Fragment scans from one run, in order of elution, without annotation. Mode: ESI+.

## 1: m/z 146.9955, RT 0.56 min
peakList = [(101.050, 83), (102.053, 70), (131.129, 100)]

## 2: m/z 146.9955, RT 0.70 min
peakList = [(101.044, 5), (102.057, 35), (102.999, 24), (103.057, 7), (106.120, 25), (107.128, 100)]

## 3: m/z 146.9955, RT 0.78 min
peakList = [(103.001, 65), (118.063, 100)]

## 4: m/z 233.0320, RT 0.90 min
peakList = [(101.045, 100), (102.045, 31), (103.044, 53), (103.062, 25), (113.058, 15), (113.076, 10), (115.052, 19), (117.052, 8), (119.051, 6), (128.032, 4), (128.144, 2), (129.080, 9), (130.032, 6), (131.080, 6), (137.065, 28), (139.059, 12), (141.064, 10), (143.062, 20), (144.138, 1), (145.056, 20), (146.033, 4), (155.076, 11), (157.078, 19), (159.047, 3), (163.056, 8), (208.130, 7)]

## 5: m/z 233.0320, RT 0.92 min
peakList = [(100.990, 100), (101.988, 64), (102.984, 16), (103.004, 93), (104.012, 4), (112.974, 21), (113.013, 12), (118.931, 8), (118.997, 8), (119.920, 15), (127.974, 8), (133.952, 4), (134.971, 5), (137.007, 52), (138.014, 8), (139.002, 10), (142.998, 4), (143.982, 10), (144.985, 20), (146.855, 28), (148.111, 21), (156.964, 5), (157.991, 4), (173.009, 10), (174.998, 12), (187.040, 5), (209.017, 17), (218.005, 24)]

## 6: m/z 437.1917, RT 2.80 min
peakList = [(166.097, 17), (191.068, 5), (303.115, 4), (304.126, 10), (437.185, 100)]

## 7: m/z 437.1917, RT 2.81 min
peakList = [(132.082, 6), (139.061, 9), (185.088, 9), (265.140, 22), (303.123, 28), (437.189, 100)]

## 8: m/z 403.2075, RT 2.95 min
peakList = [(117.057, 5), (129.021, 86), (129.068, 54), (131.075, 36), (132.083, 17), (143.016, 47), (161.023, 50), (172.061, 84), (183.020, 14), (194.053, 55), (195.119, 45), (196.116, 31), (202.108, 39), (206.148, 36), (215.048, 13), (225.965, 69), (251.016, 7), (253.166, 17), (262.141, 12), (263.116, 6), (265.145, 18), (284.164, 21), (295.142, 13), (295.284, 9), (313.164, 100), (314.163, 11), (315.162, 21)]

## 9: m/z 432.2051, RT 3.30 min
peakList = [(137.129, 46), (159.029, 30), (173.057, 81), (187.032, 73), (194.046, 46), (207.826, 9), (213.061, 46), (227.056, 91), (228.052, 95), (229.042, 67), (237.144, 50), (241.069, 29), (278.011, 100), (282.137, 51), (298.131, 95), (308.113, 46), (360.187, 12)]

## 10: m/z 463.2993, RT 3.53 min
peakList = [(103.042, 7), (107.964, 19), (111.043, 19), (111.116, 5), (112.049, 12), (142.056, 4), (156.076, 9), (171.060, 19), (186.085, 50), (195.999, 3), (211.148, 10), (315.175, 2), (337.163, 28), (338.163, 8), (377.188, 10), (379.193, 10), (391.211, 11), (402.048, 11), (463.301, 100)]

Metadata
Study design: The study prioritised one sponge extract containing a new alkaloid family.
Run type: standard
Method: UPLC-QTOF MS/MS, Agilent 6545
Title: Marine Specimens Lab
Repository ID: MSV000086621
